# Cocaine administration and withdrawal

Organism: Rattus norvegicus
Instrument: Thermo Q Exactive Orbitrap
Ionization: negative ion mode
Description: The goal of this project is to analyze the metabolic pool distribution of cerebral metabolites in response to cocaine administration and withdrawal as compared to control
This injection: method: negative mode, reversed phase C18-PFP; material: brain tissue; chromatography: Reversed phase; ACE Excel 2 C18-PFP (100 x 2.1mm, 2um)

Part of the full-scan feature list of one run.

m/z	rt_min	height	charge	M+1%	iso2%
877.5	5.99	2.2e4	-	-	-
830.5	5.99	1.8e4	-	-	-
452.4	5.99	1.8e4	1	41	-
835.3	5.99	1.4e4	-	-	-
888.5	5.99	1.3e4	-	-	-
94.9	5.99	1.1e4	-	-	-
394.6	5.99	9.8e3	-	-	-
536.7	5.99	9.3e3	-	-	-
426.3	5.99	9.2e3	-	-	-
768.5	5.99	9.1e3	-	-	-
864.1	5.99	8.7e3	-	-	-
461.5	5.99	8.5e3	-	-	-
558.4	5.99	7.7e3	-	-	-
755.9	5.99	7.0e3	-	-	-
623.0	5.99	6.9e3	-	-	-
745.7	5.99	6.8e3	-	-	-
704.7	5.99	6.6e3	-	-	-
850.6	5.99	6.6e3	-	-	-
684.8	6.00	3.1e4	-	-	-
898.4	6.00	1.5e4	1	80	-
364.5	6.00	1.4e4	-	-	-
603.7	6.00	1.3e4	-	-	-
608.7	6.00	1.2e4	1	52	-
795.8	6.00	1.2e4	-	-	-
631.6	6.00	1.2e4	-	-	-
143.1	6.00	1.1e4	-	-	-
912.3	6.00	1.1e4	-	-	-
591.6	6.00	9.9e3	-	-	-
907.2	6.00	9.3e3	-	-	-
521.5	6.00	7.6e3	-	-	-
986.3	6.00	7.3e3	-	-	-
556.5	6.00	7.0e3	-	-	-
806.3	6.00	5.9e3	-	-	-
509.4	6.00	5.8e3	-	-	-
664.9	6.00	5.8e3	-	-	-
172.2	6.00	5.7e3	-	-	-
887.7	6.01	1.1e4	-	-	-
991.1	6.01	8.5e3	-	-	-
365.2	6.01	7.2e3	-	-	-
734.6	6.01	7.0e3	-	-	-
775.7	6.01	6.4e3	-	-	-
814.4	6.01	6.2e3	-	-	-
341.2	6.01	5.5e3	-	-	-
719.6	6.02	1.8e4	-	-	-
653.4	6.02	1.4e4	-	-	-
687.5	6.02	1.1e4	-	-	-
678.3	6.02	1.0e4	-	-	-
861.5	6.02	9.9e3	-	-	-
637.8	6.02	7.8e3	-	-	-
958.3	6.02	5.7e3	-	-	-
829.6	6.02	1.9e4	-	-	-
900.9	6.02	1.5e4	-	-	-
801.5	6.02	1.5e4	-	-	-
763.6	6.02	1.4e4	-	-	-
173.0	6.02	1.2e4	-	-	-
713.5	6.02	9.2e3	-	-	-
429.4	6.02	7.5e3	-	-	-
744.1	6.02	7.3e3	-	-	-
607.5	6.02	7.0e3	-	-	-
254.3	6.02	6.4e3	-	-	-
861.1	6.02	6.3e3	-	-	-
625.3	6.02	5.8e3	-	-	-
741.6	6.03	2.6e4	-	-	-
824.0	6.03	2.5e4	-	-	-
657.5	6.03	1.4e4	-	-	-
384.6	6.03	9.2e3	-	-	-
826.0	6.03	7.3e3	-	-	-
669.2	6.03	6.1e3	-	-	-
836.1	6.03	5.9e3	-	-	-
876.5	6.04	2.6e4	-	-	-
325.4	6.04	2.1e4	-	-	-
326.4	6.04	1.5e4	-	-	-
980.8	6.04	1.4e4	-	-	-
654.4	6.04	9.9e3	-	-	-
990.5	6.04	9.5e3	-	-	-
932.6	6.04	8.8e3	-	-	-
328.7	6.04	7.7e3	-	-	-
944.8	6.04	7.6e3	-	-	-
899.4	6.04	7.5e3	-	-	-
918.7	6.04	6.1e3	-	-	-
127.0	6.04	5.6e3	-	-	-
880.2	6.05	2.8e4	-	-	-
393.4	6.05	2.0e4	-	-	-
990.0	6.05	1.2e4	-	-	-
826.3	6.05	8.1e3	-	-	-
596.4	6.05	7.6e3	-	-	-
636.3	6.05	7.2e3	-	-	-
436.4	6.05	6.9e3	-	-	-
250.3	6.05	5.9e3	-	-	-
886.0	6.05	1.7e4	-	-	-
507.4	6.05	1.5e4	-	-	-
829.3	6.05	1.3e4	-	-	-
683.1	6.05	1.3e4	-	-	-
434.5	6.05	1.2e4	-	-	-
635.5	6.05	1.1e4	-	-	-
849.8	6.05	9.9e3	-	-	-
755.4	6.05	9.0e3	-	-	-
183.2	6.05	8.9e3	-	-	-
854.6	6.05	8.8e3	-	-	-
769.4	6.05	8.6e3	-	-	-
